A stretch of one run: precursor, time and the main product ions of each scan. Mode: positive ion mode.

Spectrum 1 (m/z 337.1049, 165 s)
over 50% at m/z 337.1042.
10 to 50% at m/z 149.0708.
up to 10% at m/z 315.8887	296.1548	296.1246	176.0732	130.0661	84.9610.

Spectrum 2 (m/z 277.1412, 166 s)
over 50% at m/z 213.9223	149.0235.
10 to 50% at m/z 272.9263	254.9132	231.9369	219.0601	80.9484.
up to 10% at m/z 267.8876	255.8775	235.1725	230.9278	183.9136	95.0866	84.9610	83.0866.

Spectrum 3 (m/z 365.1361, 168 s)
over 50% at m/z 206.9310	140.0692	90.9778.
10 to 50% at m/z 339.9021	152.0029.

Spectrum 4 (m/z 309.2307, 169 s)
over 50% at m/z 117.0912.
10 to 50% at m/z 286.9261	263.0829	251.1100	245.0696	175.1351	175.0775.
up to 10% at m/z 193.1466	192.8305	160.0521	147.0816	99.0817.

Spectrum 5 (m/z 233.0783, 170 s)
over 50% at m/z 233.0780	210.9504	99.9874	84.9602.
10 to 50% at m/z 229.9971	228.9612	206.9812	204.9361	193.1311	176.9406	158.9290	136.0093	117.9977	88.0227.
up to 10% at m/z 207.0572	175.0777	113.9650	102.9716.

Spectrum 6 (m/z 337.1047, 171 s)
over 50% at m/z 337.1042.
10 to 50% at m/z 149.0709.
up to 10% at m/z 314.8807	296.1550	254.7656	177.0759	176.0727	158.2000	150.0665	130.0665	79.9543.

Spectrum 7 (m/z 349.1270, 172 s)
over 50% at m/z 349.1269.
10 to 50% at m/z 173.0684.
up to 10% at m/z 282.9073	222.8066	140.0995	129.0720	120.0820	104.9604	90.9780.

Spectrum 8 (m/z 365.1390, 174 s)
over 50% at m/z 365.1425.
up to 10% at m/z 224.9418	208.9627	206.9322	90.9774.

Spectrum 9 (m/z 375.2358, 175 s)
over 50% at m/z 375.2352.
10 to 50% at m/z 201.0633.
up to 10% at m/z 181.2273	96.0372	84.8683.

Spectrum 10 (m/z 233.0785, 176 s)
over 50% at m/z 233.0781.
10 to 50% at m/z 228.9608	210.9509	206.9818	204.9354	193.1340	176.9402	117.9976	99.9883	88.0228	84.9602.
up to 10% at m/z 207.0562	188.9695	186.1872	174.1294	158.9292	136.0093	102.9713.

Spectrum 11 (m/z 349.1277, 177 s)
over 50% at m/z 349.1268.
10 to 50% at m/z 173.0683	90.9779.
up to 10% at m/z 300.9194	282.9080	250.9407	113.9661.

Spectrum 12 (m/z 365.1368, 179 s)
over 50% at m/z 365.1421.
up to 10% at m/z 224.9417	224.7868	140.0695	105.0341	90.9777.

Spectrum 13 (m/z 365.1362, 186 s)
over 50% at m/z 224.9430	140.0694	90.9776.
10 to 50% at m/z 261.2631	253.1475	227.0577	222.9166	210.1540	190.0132	104.9136	84.9878.

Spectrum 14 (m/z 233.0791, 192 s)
over 50% at m/z 233.0782	210.9504	117.9979	99.9873	84.9602.
10 to 50% at m/z 229.9969	228.9613	211.9871	207.0567	206.9822	204.9353	193.1340	189.0452	188.9703	179.1080	176.9396	88.0230.
up to 10% at m/z 211.0309.

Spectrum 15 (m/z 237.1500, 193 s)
over 50% at m/z 237.1467	213.9226.
10 to 50% at m/z 231.9355	216.0555	201.9256	183.9143	149.0603	133.0873	89.0601	84.9611.
up to 10% at m/z 214.9248	203.9398	179.1075	177.0560	145.1035	123.0817	89.0551	87.0454.

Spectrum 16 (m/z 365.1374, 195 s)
over 50% at m/z 365.1422.
10 to 50% at m/z 90.9780.
up to 10% at m/z 347.0052	140.0690	82.0612.

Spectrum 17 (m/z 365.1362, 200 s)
over 50% at m/z 90.9780.
10 to 50% at m/z 342.3653	317.6975	251.0046	140.0694	112.0086.

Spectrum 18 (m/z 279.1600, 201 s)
over 50% at m/z 149.0233.
10 to 50% at m/z 279.1611	219.0598	84.9608	82.9461	81.0711	80.9485.
up to 10% at m/z 256.9104	233.0710	228.9166	220.1354	218.9307	216.9525	216.0557	200.9202	150.0279	109.1023	95.0865.

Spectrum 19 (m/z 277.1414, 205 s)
over 50% at m/z 277.1455	213.9228	149.0234	80.9484.
10 to 50% at m/z 254.9144	219.0604	157.0516.
up to 10% at m/z 237.9104	236.9418	235.1715	233.0711	231.9356	207.0571	183.9137	95.0867	90.9779	84.9607	81.0708.

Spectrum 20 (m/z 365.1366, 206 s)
over 50% at m/z 365.1366.
10 to 50% at m/z 90.9779.
up to 10% at m/z 327.2638	206.9310	197.1576	194.7851	140.0695	80.9490	76.9374.

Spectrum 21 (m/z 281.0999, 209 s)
over 50% at m/z 281.1038.
10 to 50% at m/z 195.0630	84.9609.
up to 10% at m/z 263.0955	250.9402	234.9640	232.9308	216.0567	214.1514	196.0689	150.0291	149.0233	109.1030	97.1023	95.0867	89.0608	82.9459	81.0709.

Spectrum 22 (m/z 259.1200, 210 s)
over 50% at m/z 259.1190.
10 to 50% at m/z 237.9108	237.1116	236.9512	236.9257	217.9603	195.9712	178.1118	172.9547	169.0350	155.9769	155.0717	149.9142	149.0252	120.0815	87.0454	84.9606.

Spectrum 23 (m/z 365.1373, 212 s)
over 50% at m/z 365.1365.
10 to 50% at m/z 90.9779.
up to 10% at m/z 224.9416	213.0980	140.0695	91.9259	80.9489.

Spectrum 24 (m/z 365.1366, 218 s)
over 50% at m/z 365.1353.
10 to 50% at m/z 90.9780.
up to 10% at m/z 224.9413	215.0138	206.9312	188.9205	178.9607	149.0721	140.0692	115.8394.

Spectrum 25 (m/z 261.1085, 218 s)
over 50% at m/z 149.0251	90.9770	84.9609.
10 to 50% at m/z 238.9308	237.9109	208.8903	193.0395	175.0302	162.0825	116.0546	102.9714.

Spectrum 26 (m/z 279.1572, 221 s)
over 50% at m/z 279.1609	149.0233.
10 to 50% at m/z 256.9124	219.0599	200.9211	95.0865	84.9609	82.9462	80.9485.
up to 10% at m/z 274.9220	257.1079	228.9160	216.9527	216.0564	150.0285	109.1021	90.9778	81.0709.

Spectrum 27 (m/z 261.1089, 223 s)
over 50% at m/z 261.1085.
10 to 50% at m/z 214.2162.
up to 10% at m/z 256.8849	237.9103	221.1646	202.2376	186.1874	149.0250	141.9382	134.9275	122.0825	120.0821	102.9712	90.9772	88.0765	86.0613	85.1024	84.9610.

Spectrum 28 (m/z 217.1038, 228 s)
over 50% at m/z 217.1046.
10 to 50% at m/z 194.9436.
up to 10% at m/z 203.1460	200.1304	195.9701	195.9461	193.9511	190.9651	172.9531	172.1355	158.0318	157.0260	154.9438	126.1290	84.9607	82.9460	81.0711	80.9491.

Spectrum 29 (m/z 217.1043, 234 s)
over 50% at m/z 217.1047.
10 to 50% at m/z 194.9436	172.9534.
up to 10% at m/z 203.1457	200.1303	195.9454	190.9653	177.0198	172.1332	157.0257	155.0718	154.9428	126.1292	105.0346	84.9606	82.9461	81.0709	80.9490.

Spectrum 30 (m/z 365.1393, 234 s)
over 50% at m/z 365.1361.
10 to 50% at m/z 200.2378	90.9780.
up to 10% at m/z 321.8857	311.0876	224.9423	206.9303	140.0692	80.9493.

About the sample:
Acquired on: Q Exactive
Run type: blank
Data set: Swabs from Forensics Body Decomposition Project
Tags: Corpse, Swab, Decomposition
